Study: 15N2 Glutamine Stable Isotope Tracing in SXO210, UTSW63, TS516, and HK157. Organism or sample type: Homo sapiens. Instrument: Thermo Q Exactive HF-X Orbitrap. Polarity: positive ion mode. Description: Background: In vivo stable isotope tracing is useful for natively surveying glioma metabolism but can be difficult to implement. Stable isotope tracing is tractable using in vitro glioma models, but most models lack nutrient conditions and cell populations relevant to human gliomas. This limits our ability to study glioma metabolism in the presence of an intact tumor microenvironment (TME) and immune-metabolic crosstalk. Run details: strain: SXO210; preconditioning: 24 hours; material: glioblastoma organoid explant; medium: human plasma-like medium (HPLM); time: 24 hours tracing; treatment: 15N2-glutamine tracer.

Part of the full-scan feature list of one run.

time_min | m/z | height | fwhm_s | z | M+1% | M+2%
4.02 | 322.076 | 9.7e4 | 22 | - | - | -
4.02 | 297.081 | 9.6e4 | 10 | - | - | -
4.02 | 505.220 | 6.8e4 | 23 | - | - | -
4.02 | 110.060 | 6.5e4 | 19 | - | - | -
4.02 | 454.371 | 6.1e4 | 6 | - | - | -
4.02 | 860.538 | 5.9e4 | 8 | - | - | -
4.02 | 431.382 | 4.6e4 | 8 | - | - | -
4.02 | 468.387 | 4.3e4 | 9 | - | - | -
4.02 | 211.169 | 4.2e4 | 15 | - | - | -
4.04 | 150.116 | 2.2e5 | 13 | - | - | -
4.04 | 150.146 | 1.6e5 | 14 | - | - | -
4.04 | 88.021 | 8.7e4 | 72 | - | - | -
4.04 | 196.096 | 7.5e4 | 14 | - | - | -
4.04 | 229.198 | 6.9e4 | 14 | - | - | -
4.04 | 115.094 | 6.5e4 | 21 | - | - | -
4.04 | 70.065 | 4.8e4 | 17 | - | - | -
4.04 | 188.128 | 4.2e4 | 20 | - | - | -
4.04 | 179.063 | 3.9e4 | 15 | - | - | -
4.06 | 207.017 | 3.1e5 | 116 | - | - | -
4.06 | 144.065 | 7.8e4 | 30 | - | - | -
4.06 | 379.304 | 6.3e4 | 10 | - | - | -
4.06 | 306.305 | 5.8e4 | 10 | - | - | -
4.06 | 151.109 | 3.9e4 | 7 | - | - | -
4.06 | 542.425 | 3.9e4 | 16 | - | - | -
4.08 | 98.060 | 1.7e5 | 17 | - | - | -
4.08 | 249.143 | 1.5e5 | 13 | - | - | -
4.08 | 129.078 | 1.5e5 | 8 | - | - | -
4.08 | 146.081 | 1.1e5 | 14 | - | - | -
4.08 | 335.277 | 1.1e5 | 20 | - | - | -
4.08 | 364.320 | 7.2e4 | 27 | - | - | -
4.08 | 168.112 | 7.0e4 | 22 | - | - | -
4.08 | 133.105 | 5.9e4 | 14 | - | - | -
4.08 | 212.152 | 4.8e4 | 35 | - | - | -
4.08 | 213.094 | 4.1e4 | 23 | - | - | -
4.10 | 203.138 | 1.5e5 | 9 | - | - | -
4.10 | 272.149 | 6.5e4 | 19 | - | - | -
4.10 | 98.071 | 6.3e4 | 26 | - | - | -
4.10 | 192.086 | 5.6e4 | 20 | - | - | -
4.12 | 251.159 | 1.7e5 | 10 | - | - | -
4.12 | 170.096 | 7.8e4 | 24 | - | - | -
4.12 | 242.174 | 5.1e4 | 13 | - | - | -
4.14 | 155.154 | 1.8e5 | 8 | - | - | -
4.14 | 200.237 | 1.6e5 | 29 | - | - | -
4.14 | 112.061 | 8.1e4 | 14 | - | - | -
4.14 | 126.055 | 6.9e4 | 33 | - | - | -
4.14 | 314.145 | 4.2e4 | 16 | - | - | -
4.16 | 225.247 | 1.1e5 | 22 | - | - | -
4.16 | 212.100 | 8.1e4 | 20 | - | - | -
4.16 | 204.122 | 7.6e4 | 14 | - | - | -
4.16 | 187.096 | 5.3e4 | 8 | - | - | -
4.16 | 452.392 | 4.8e4 | 21 | - | - | -
4.16 | 170.117 | 4.6e4 | 7 | - | - | -
4.18 | 152.948 | 4.9e4 | 6 | - | - | -
4.20 | 101.059 | 4.7e4 | 27 | - | - | -
4.20 | 423.181 | 4.3e4 | 7 | - | - | -
4.20 | 318.299 | 4.3e4 | 22 | - | - | -
4.20 | 129.065 | 3.7e4 | 8 | - | - | -
4.22 | 212.101 | 7.5e4 | 19 | - | - | -
4.22 | 293.169 | 4.6e4 | 12 | - | - | -
4.24 | 326.279 | 6.2e4 | 23 | - | - | -
4.24 | 274.164 | 5.0e4 | 15 | - | - | -
4.24 | 382.043 | 5.0e4 | 13 | - | - | -
4.24 | 212.153 | 4.7e4 | 7 | - | - | -
4.24 | 389.229 | 4.6e4 | 15 | - | - | -
4.24 | 187.107 | 4.4e4 | 8 | - | - | -
4.26 | 141.113 | 1.0e5 | 12 | - | - | -
4.26 | 118.065 | 8.9e4 | 12 | - | - | -
4.26 | 284.221 | 7.3e4 | 10 | - | - | -
4.26 | 496.338 | 6.8e4 | 6 | - | - | -
4.26 | 250.177 | 4.8e4 | 16 | - | - | -
4.26 | 518.899 | 4.7e4 | 21 | - | - | -
4.26 | 118.110 | 4.4e4 | 23 | - | - | -
4.26 | 782.603 | 3.9e4 | 6 | - | - | -
4.26 | 790.619 | 3.7e4 | 8 | - | - | -
4.30 | 194.997 | 5.9e4 | 8 | - | - | -
4.30 | 129.102 | 4.8e4 | 15 | - | - | -
4.30 | 245.114 | 4.7e4 | 8 | - | - | -
4.30 | 214.098 | 4.6e4 | 21 | - | - | -
4.30 | 704.513 | 4.3e4 | 8 | - | - | -
4.31 | 125.071 | 1.2e6 | 56 | - | - | -
4.31 | 152.070 | 1.6e5 | 15 | - | - | -
4.31 | 155.154 | 1.5e5 | 7 | - | - | -
4.31 | 235.912 | 1.0e5 | 12 | - | - | -
4.31 | 205.118 | 9.6e4 | 31 | - | - | -
4.31 | 399.249 | 6.8e4 | 49 | - | - | -
4.31 | 213.112 | 6.3e4 | 9 | - | - | -
4.31 | 468.388 | 5.4e4 | 9 | - | - | -
4.33 | 302.195 | 2.1e5 | 16 | - | - | -
4.33 | 134.112 | 8.7e4 | 14 | - | - | -
4.33 | 240.180 | 7.9e4 | 16 | - | - | -
4.33 | 172.117 | 6.3e4 | 8 | - | - | -
4.33 | 134.106 | 4.3e4 | 7 | - | - | -
4.33 | 106.065 | 4.1e4 | 17 | - | - | -
4.35 | 134.114 | 3.3e5 | 9 | - | - | -
4.35 | 128.953 | 1.5e5 | 22 | - | - | -
4.35 | 212.089 | 8.2e4 | 17 | - | - | -
4.35 | 297.159 | 8.0e4 | 33 | - | - | -
4.35 | 229.118 | 5.3e4 | 24 | - | - | -
4.37 | 74.096 | 1.5e6 | 28 | 1 | 4 | -
4.37 | 134.108 | 8.8e4 | 8 | - | - | -
